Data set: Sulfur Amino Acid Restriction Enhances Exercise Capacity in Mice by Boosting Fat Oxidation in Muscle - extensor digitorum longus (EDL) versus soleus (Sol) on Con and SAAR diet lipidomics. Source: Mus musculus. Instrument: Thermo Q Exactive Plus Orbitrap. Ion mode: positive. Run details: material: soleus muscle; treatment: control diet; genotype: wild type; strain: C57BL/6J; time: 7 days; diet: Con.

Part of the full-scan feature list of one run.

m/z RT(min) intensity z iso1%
772.583 15.63 4.9e6 1 36
774.540 15.63 3.7e6 - -
750.557 15.66 3.6e8 1 53
736.542 15.66 8.7e7 1 51
780.568 15.66 6.1e7 1 54
762.557 15.66 2.6e7 1 53
708.510 15.66 1.7e7 1 51
759.521 15.66 1.7e7 1 49
745.506 15.66 1.2e7 1 50
752.538 15.66 9.1e6 1 51
685.434 15.66 8.9e6 1 43
820.583 15.66 7.5e6 1 59
723.599 15.68 8.6e6 1 55
663.454 15.70 1.5e9 1 46
680.478 15.70 2.4e8 1 49
327.077 15.70 1.1e8 1 21
383.140 15.70 9.1e7 1 24
778.588 15.70 1.2e7 1 50
251.046 15.70 1.1e7 1 14
722.526 15.70 4.9e6 - -
764.572 15.72 2.5e8 1 52
787.667 15.72 1.7e8 1 50
495.265 15.72 1.1e8 1 32
439.202 15.72 1.1e8 1 29
551.328 15.72 4.3e7 1 39
607.390 15.72 3.3e7 1 41
723.510 15.72 2.2e7 1 45
753.566 15.72 9.0e6 - -
774.635 15.72 5.7e6 1 37
848.667 15.72 4.9e6 1 67
773.536 15.75 5.8e6 - -
721.506 15.77 1.6e7 - -
813.683 15.79 3.1e8 1 53
800.660 15.84 8.4e6 1 47
790.631 15.84 5.8e6 1 48
835.664 15.86 5.8e6 1 47
730.574 15.89 2.3e7 1 43
658.541 15.89 1.2e7 1 43
697.364 15.89 1.2e7 1 30
565.566 15.91 6.9e6 1 36
610.540 15.93 1.7e8 1 42
634.540 15.93 4.5e6 1 46
624.519 15.93 4.3e6 1 42
816.646 15.96 2.1e7 1 53
615.494 15.96 1.1e7 1 41
575.503 15.96 1.1e7 1 41
780.588 15.96 9.7e6 1 49
313.273 15.96 9.0e6 1 20
337.273 15.96 7.0e6 1 22
684.555 16.00 1.1e7 1 46
784.665 16.03 4.7e6 1 56
816.702 16.05 5.8e6 1 25
804.589 16.07 1.2e7 1 52
660.556 16.07 8.0e6 1 42
339.289 16.07 6.1e6 1 22
636.556 16.10 1.8e8 1 44
801.684 16.10 9.4e7 1 54
641.510 16.10 1.1e7 1 43
810.680 16.10 8.0e6 1 52
650.535 16.10 6.5e6 1 45
601.519 16.10 6.3e6 1 41
619.529 16.10 5.8e6 1 39
823.665 16.12 3.7e6 1 43
774.600 16.14 3.8e6 1 53
586.540 16.26 5.2e7 1 39
686.654 16.26 7.3e6 1 47
669.628 16.26 5.9e6 1 52
756.733 16.26 5.0e6 1 54
967.879 16.28 6.0e6 1 66
591.495 16.28 4.6e6 1 38
551.503 16.30 1.7e7 1 40
313.273 16.37 1.6e7 1 21
806.568 16.37 8.3e6 1 47
676.550 16.37 8.1e6 1 45
612.556 16.40 1.9e8 1 41
617.510 16.40 1.2e7 1 40
595.529 16.40 7.3e6 1 44
694.633 16.40 3.8e6 1 54
577.518 16.42 1.9e7 1 39
815.699 16.44 1.5e8 1 54
626.534 16.44 2.4e7 1 43
837.680 16.44 6.5e6 1 51
391.283 16.47 5.0e6 - -
828.691 16.51 2.4e7 1 53
810.681 16.51 4.6e6 1 50
339.289 16.54 1.6e7 1 22
646.612 16.54 6.9e6 1 46
764.639 16.54 4.3e6 1 45
638.572 16.56 1.4e8 1 44
621.545 16.56 3.7e6 1 45
725.396 16.58 3.4e7 1 36
686.571 16.58 1.4e7 1 47
603.535 16.58 1.0e7 1 41
643.526 16.61 7.8e6 1 40
593.597 16.61 6.7e6 1 41
702.566 16.63 1.0e7 1 50
734.628 16.63 4.7e6 1 47
652.551 16.65 8.2e7 1 44
662.571 16.65 4.4e7 1 47
722.628 16.65 4.2e6 1 56
812.697 16.70 1.9e7 1 51
844.678 16.70 6.3e6 1 54
790.655 16.70 4.8e6 1 51
834.678 16.70 4.8e6 1 54
967.879 16.72 1.1e7 1 69
664.587 16.75 1.3e7 1 46
829.715 16.79 7.0e6 1 41
678.567 16.82 8.4e7 1 47
748.644 16.82 7.1e6 1 49
760.644 16.82 4.0e6 1 56
685.208 16.82 4.0e6 1 35
772.728 16.86 5.3e6 1 57
479.280 16.86 4.1e6 1 30
622.613 16.93 1.8e7 1 44
604.602 16.93 6.8e6 1 43
920.754 16.93 6.2e6 1 58
614.571 16.96 1.2e7 1 42
648.628 16.98 3.4e7 1 47
628.551 16.98 2.7e7 1 44
630.617 16.98 1.1e7 1 49
850.712 16.98 6.6e6 1 57
766.654 16.98 5.6e6 1 53
579.534 16.98 5.1e6 1 43
666.566 17.00 5.5e6 1 43
900.728 17.00 4.1e6 1 56
704.581 17.02 7.8e7 1 49
774.660 17.02 4.8e6 1 53
640.587 17.07 2.2e7 1 44
946.769 17.07 5.5e6 1 61
654.567 17.12 1.6e8 1 44
724.644 17.12 9.5e6 1 49
792.670 17.12 5.0e6 1 59
876.728 17.14 1.6e7 1 59
692.581 17.14 6.6e6 1 46
666.602 17.16 7.8e6 1 45
926.743 17.19 6.2e6 1 65
753.427 17.21 3.2e7 1 38
730.597 17.21 4.8e6 1 47
728.581 17.21 4.7e6 1 53
636.628 17.23 1.2e7 1 44
618.618 17.23 4.1e6 1 41
902.744 17.28 2.7e7 1 63
922.770 17.28 6.1e6 1 60
718.597 17.28 5.0e6 1 52
872.709 17.30 1.1e7 1 59
708.612 17.30 6.8e6 1 53
680.583 17.33 3.7e8 1 45
750.659 17.33 2.2e7 1 50
736.644 17.33 7.7e6 1 51
764.675 17.33 6.7e6 1 55
685.536 17.33 5.0e6 1 39
846.660 17.37 6.0e6 1 59
762.659 17.40 1.3e7 1 51
852.728 17.40 8.3e6 1 57
788.675 17.42 9.8e6 1 52
668.582 17.42 9.8e6 1 42
706.597 17.44 2.3e8 1 48
776.675 17.44 1.9e7 1 55
948.785 17.44 7.0e6 1 60
790.691 17.44 6.3e6 1 56
734.628 17.44 5.7e6 1 46
928.759 17.47 4.5e7 1 63
682.652 17.47 4.8e6 1 22
878.744 17.49 4.6e7 1 58
650.644 17.54 2.5e7 1 44
632.633 17.54 7.8e6 1 41
679.430 17.58 5.4e7 1 47
732.613 17.58 3.1e7 1 51
694.597 17.58 2.6e7 1 49
766.535 17.58 5.9e6 1 54
642.603 17.58 3.9e6 1 49
656.582 17.61 1.1e8 1 46
726.660 17.61 1.2e7 1 53
648.608 17.61 7.1e6 1 48
703.625 17.61 7.0e6 - -
912.764 17.61 5.2e6 1 66
740.676 17.61 3.8e6 1 52
904.759 17.63 9.8e7 1 62
909.714 17.63 4.0e6 1 55
720.612 17.67 1.6e7 1 49
710.628 17.70 6.2e6 1 58
838.749 17.70 6.1e6 1 57
383.315 17.70 3.9e6 1 22
682.598 17.72 3.5e8 1 47
752.675 17.72 3.6e7 1 52
764.675 17.72 1.5e7 1 51
766.691 17.72 1.3e7 1 54
738.660 17.72 1.3e7 1 50
409.330 17.72 4.9e6 1 24
930.775 17.77 1.0e8 1 62
935.729 17.77 4.6e6 1 76
781.458 17.81 2.4e7 1 39
744.592 17.81 1.9e7 1 55
792.707 17.81 9.4e6 1 52
736.644 17.81 4.9e6 1 48
727.565 17.81 4.4e6 1 51
708.613 17.84 2.8e8 1 49
778.691 17.84 2.4e7 1 54
790.690 17.84 8.7e6 1 55
864.764 17.86 1.6e7 1 61
